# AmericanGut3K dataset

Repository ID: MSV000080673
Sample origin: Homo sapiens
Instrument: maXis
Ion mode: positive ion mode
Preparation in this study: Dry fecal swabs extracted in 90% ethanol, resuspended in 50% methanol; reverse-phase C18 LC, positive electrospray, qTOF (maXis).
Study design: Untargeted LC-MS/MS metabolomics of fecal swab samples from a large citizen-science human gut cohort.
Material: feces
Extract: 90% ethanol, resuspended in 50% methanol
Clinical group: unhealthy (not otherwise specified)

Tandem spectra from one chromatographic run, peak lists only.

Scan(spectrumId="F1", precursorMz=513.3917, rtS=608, ms2=[
    (513.385, 999),
    (147.040, 135),
    (511.391, 61),
    (190.024, 40),
    (510.423, 35),
    (147.011, 32),
    (511.783, 31),
    (348.263, 29),
    (166.090, 28),
    (469.310, 28),
    (80.945, 27),
    (133.027, 26),
    (411.313, 26),
    (467.977, 26),
    (412.278, 24),
    (350.143, 23),
    (162.048, 22),
    (309.107, 22),
    (360.737, 22),
    (486.823, 22),
    (284.179, 21),
    (343.220, 21)
])

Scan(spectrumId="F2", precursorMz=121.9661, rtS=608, ms2=[
    (121.967, 999),
    (105.071, 27),
    (80.051, 25)
])

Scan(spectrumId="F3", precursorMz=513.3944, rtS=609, ms2=[
    (513.388, 999),
    (133.024, 143),
    (283.181, 89),
    (181.119, 87),
    (411.321, 87),
    (463.187, 80),
    (195.004, 77),
    (433.404, 75),
    (511.337, 63),
    (263.955, 61),
    (241.213, 59),
    (444.959, 59),
    (147.040, 54),
    (151.033, 54),
    (148.042, 51),
    (242.852, 51),
    (380.067, 51),
    (208.097, 47),
    (444.136, 47),
    (469.302, 47),
    (276.952, 44),
    (426.329, 42)
])

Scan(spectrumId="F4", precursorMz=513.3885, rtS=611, ms2=[
    (513.387, 999),
    (133.024, 339),
    (140.070, 51),
    (458.344, 49),
    (177.115, 47),
    (417.710, 46),
    (511.544, 44),
    (511.456, 41),
    (97.099, 38),
    (306.190, 38),
    (469.323, 38),
    (510.506, 38),
    (257.238, 36),
    (313.192, 36),
    (346.986, 36),
    (276.097, 34),
    (475.031, 34),
    (446.972, 29),
    (510.250, 29),
    (511.402, 26)
])

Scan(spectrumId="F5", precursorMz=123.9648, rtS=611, ms2=[
    (123.964, 999),
    (83.059, 292),
    (107.059, 92),
    (100.948, 81),
    (97.066, 66)
])

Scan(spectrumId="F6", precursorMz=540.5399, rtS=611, ms2=[
    (540.534, 999),
    (284.292, 347),
    (256.266, 262),
    (522.514, 204),
    (537.537, 200),
    (266.287, 170),
    (257.272, 156),
    (281.295, 153),
    (523.519, 122),
    (495.010, 116),
    (109.096, 109),
    (538.272, 102),
    (83.086, 95),
    (372.955, 95),
    (419.248, 92),
    (421.195, 88),
    (413.258, 85),
    (334.264, 82),
    (537.243, 82),
    (413.061, 78),
    (480.320, 78),
    (156.085, 75)
])

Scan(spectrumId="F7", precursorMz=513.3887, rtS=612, ms2=[
    (513.391, 999),
    (133.023, 321),
    (511.400, 73),
    (510.401, 54),
    (510.239, 49),
    (265.254, 47),
    (497.356, 35),
    (511.268, 31),
    (274.279, 29),
    (119.008, 27),
    (310.076, 27),
    (124.109, 26),
    (75.098, 25),
    (295.088, 25),
    (342.006, 25),
    (447.127, 25),
    (469.312, 25),
    (98.074, 24),
    (155.068, 24),
    (189.011, 23),
    (487.368, 23),
    (282.993, 22)
])

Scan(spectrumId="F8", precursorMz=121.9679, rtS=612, ms2=[
    (121.966, 999),
    (105.068, 30),
    (80.939, 25)
])

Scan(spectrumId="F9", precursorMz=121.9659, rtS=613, ms2=[
    (121.966, 999),
    (98.951, 29)
])

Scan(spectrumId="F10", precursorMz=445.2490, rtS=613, ms2=[
    (443.328, 999),
    (443.300, 810),
    (399.233, 310),
    (82.002, 272),
    (389.312, 265),
    (307.156, 257),
    (341.196, 235),
    (221.144, 219),
    (180.065, 212),
    (442.324, 197),
    (282.090, 189),
    (429.310, 189),
    (316.017, 182),
    (400.245, 182),
    (443.217, 166),
    (342.197, 159),
    (421.900, 151),
    (287.112, 136),
    (420.125, 136),
    (365.198, 121)
])

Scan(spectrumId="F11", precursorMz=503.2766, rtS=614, ms2=[
    (501.375, 999),
    (457.273, 797),
    (411.276, 415),
    (121.029, 393),
    (501.331, 319),
    (190.016, 298),
    (301.009, 298),
    (500.353, 287),
    (87.045, 276),
    (417.291, 255),
    (464.963, 255),
    (456.420, 223),
    (500.445, 213),
    (241.235, 202),
    (363.689, 202),
    (412.281, 191),
    (462.983, 191),
    (500.411, 191),
    (146.970, 181),
    (462.257, 170)
])

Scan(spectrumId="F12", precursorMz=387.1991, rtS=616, ms2=[
    (387.204, 999),
    (385.262, 147),
    (341.174, 116),
    (216.920, 89),
    (271.129, 58),
    (255.120, 53),
    (343.168, 53),
    (168.039, 51),
    (317.132, 48),
    (133.088, 46)
])

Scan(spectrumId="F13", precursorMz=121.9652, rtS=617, ms2=[
    (121.965, 999),
    (94.617, 16)
])

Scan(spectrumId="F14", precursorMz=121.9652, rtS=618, ms2=[
    (121.966, 999),
    (96.058, 26),
    (97.491, 23)
])

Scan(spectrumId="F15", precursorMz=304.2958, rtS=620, ms2=[
    (304.300, 999),
    (87.978, 349),
    (190.021, 309),
    (260.147, 278),
    (246.736, 270),
    (92.059, 246),
    (244.044, 214),
    (274.845, 190),
    (104.006, 166),
    (245.043, 159)
])

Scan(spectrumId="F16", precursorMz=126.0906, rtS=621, ms2=[
    (86.098, 999),
    (84.086, 714),
    (124.085, 606)
])

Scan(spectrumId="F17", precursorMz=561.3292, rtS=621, ms2=[
    (559.386, 999),
    (561.327, 843),
    (559.519, 245),
    (559.325, 175),
    (515.316, 136),
    (282.281, 129),
    (347.966, 72),
    (326.870, 68),
    (90.974, 64),
    (165.094, 64),
    (552.957, 64),
    (190.022, 61),
    (558.518, 59),
    (458.296, 57),
    (513.965, 55),
    (388.275, 53),
    (478.427, 53),
    (157.087, 50),
    (359.946, 48),
    (527.479, 48),
    (536.371, 48),
    (258.993, 46)
])

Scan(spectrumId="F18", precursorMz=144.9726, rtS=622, ms2=[
    (121.966, 999),
    (131.961, 110),
    (123.965, 30),
    (122.969, 27)
])

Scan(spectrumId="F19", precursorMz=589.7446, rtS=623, ms2=[
    (587.547, 999),
    (589.737, 701),
    (587.408, 426),
    (121.101, 270),
    (587.734, 218),
    (211.040, 175),
    (494.200, 166),
    (587.498, 156),
    (422.898, 152),
    (421.182, 142),
    (587.674, 142),
    (203.074, 133),
    (87.977, 128),
    (352.898, 128),
    (420.098, 128),
    (175.135, 123),
    (411.810, 123),
    (422.260, 123),
    (450.994, 118),
    (519.868, 118),
    (587.206, 118),
    (257.139, 114)
])

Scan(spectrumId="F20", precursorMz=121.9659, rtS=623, ms2=[
    (121.966, 999),
    (122.072, 72),
    (122.097, 65),
    (121.077, 20)
])

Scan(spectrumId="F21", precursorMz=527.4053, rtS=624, ms2=[
    (527.404, 999),
    (525.283, 275),
    (161.056, 267),
    (227.211, 99),
    (281.023, 81),
    (87.042, 70),
    (247.894, 70),
    (524.822, 70),
    (90.975, 64),
    (147.045, 62),
    (179.069, 62),
    (417.303, 54),
    (507.181, 52),
    (140.958, 50),
    (524.328, 50),
    (358.978, 48),
    (488.482, 48),
    (524.528, 48),
    (442.817, 45),
    (525.470, 45),
    (340.980, 43),
    (524.616, 43)
])

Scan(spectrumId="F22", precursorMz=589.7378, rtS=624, ms2=[
    (589.739, 999),
    (587.546, 559),
    (587.407, 208),
    (577.110, 117),
    (520.021, 111),
    (310.311, 108),
    (147.056, 105),
    (234.033, 91),
    (587.377, 91),
    (587.444, 88),
    (233.024, 85),
    (235.161, 85),
    (247.174, 85),
    (554.367, 79),
    (184.898, 73),
    (545.381, 73),
    (309.126, 70),
    (528.407, 64),
    (137.128, 62),
    (148.978, 62),
    (400.766, 62),
    (524.280, 62)
])

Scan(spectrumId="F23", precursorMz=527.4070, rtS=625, ms2=[
    (527.406, 999),
    (525.288, 205),
    (161.056, 160),
    (147.037, 107),
    (465.249, 98),
    (299.160, 79),
    (226.963, 72),
    (318.098, 72),
    (524.549, 72),
    (98.986, 70),
    (360.992, 70),
    (98.105, 66),
    (388.968, 63),
    (290.973, 57),
    (426.363, 57),
    (167.070, 50),
    (168.033, 48),
    (283.170, 48),
    (525.378, 48),
    (212.044, 46),
    (240.096, 44),
    (525.223, 44)
])

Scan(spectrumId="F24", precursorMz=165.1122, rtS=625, ms2=[
    (165.108, 999),
    (124.084, 824),
    (148.085, 572),
    (141.972, 162),
    (125.078, 138)
])

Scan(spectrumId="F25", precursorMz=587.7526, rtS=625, ms2=[
    (173.155, 999),
    (585.375, 767),
    (115.112, 553),
    (357.227, 553),
    (420.002, 553),
    (515.348, 535),
    (586.153, 517),
    (190.022, 482),
    (198.019, 464),
    (243.182, 464),
    (301.217, 464),
    (585.280, 464),
    (216.922, 428),
    (585.437, 428),
    (489.266, 410),
    (553.840, 410),
    (210.145, 392),
    (522.984, 392),
    (586.064, 392),
    (189.106, 375),
    (533.399, 375),
    (254.279, 357)
])

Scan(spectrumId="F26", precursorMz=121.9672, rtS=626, ms2=[
    (121.966, 999),
    (98.950, 48),
    (103.953, 40),
    (114.066, 28),
    (108.942, 26)
])

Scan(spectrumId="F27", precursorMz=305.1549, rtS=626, ms2=[
    (305.158, 999),
    (212.239, 232),
    (303.124, 131),
    (170.029, 123),
    (168.036, 112),
    (258.006, 109),
    (91.057, 98),
    (286.263, 92),
    (105.008, 81),
    (90.978, 67),
    (303.312, 64),
    (261.012, 62),
    (190.021, 59),
    (270.109, 59)
])

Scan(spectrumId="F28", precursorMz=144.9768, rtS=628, ms2=[
    (121.965, 999),
    (131.961, 107),
    (123.965, 26),
    (122.968, 21)
])

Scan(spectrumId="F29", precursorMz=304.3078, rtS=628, ms2=[
    (151.012, 999),
    (168.040, 826),
    (167.047, 594),
    (213.245, 478),
    (287.118, 463),
    (232.136, 405),
    (302.312, 376),
    (155.964, 362),
    (235.031, 362),
    (264.022, 362),
    (284.296, 333),
    (281.943, 246)
])

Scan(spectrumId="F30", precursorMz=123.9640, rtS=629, ms2=[
    (123.964, 999),
    (107.061, 112),
    (101.937, 87),
    (83.062, 76),
    (83.041, 66)
])

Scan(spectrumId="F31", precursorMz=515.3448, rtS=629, ms2=[
    (513.360, 999),
    (109.102, 758),
    (513.510, 740),
    (150.103, 611),
    (399.934, 518),
    (512.292, 518),
    (101.072, 425),
    (244.083, 425),
    (291.082, 425),
    (427.257, 388),
    (174.995, 370),
    (252.830, 370),
    (300.288, 370),
    (512.365, 333),
    (512.414, 314)
])

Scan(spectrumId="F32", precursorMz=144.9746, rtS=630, ms2=[
    (121.966, 999),
    (131.962, 121),
    (123.965, 20)
])
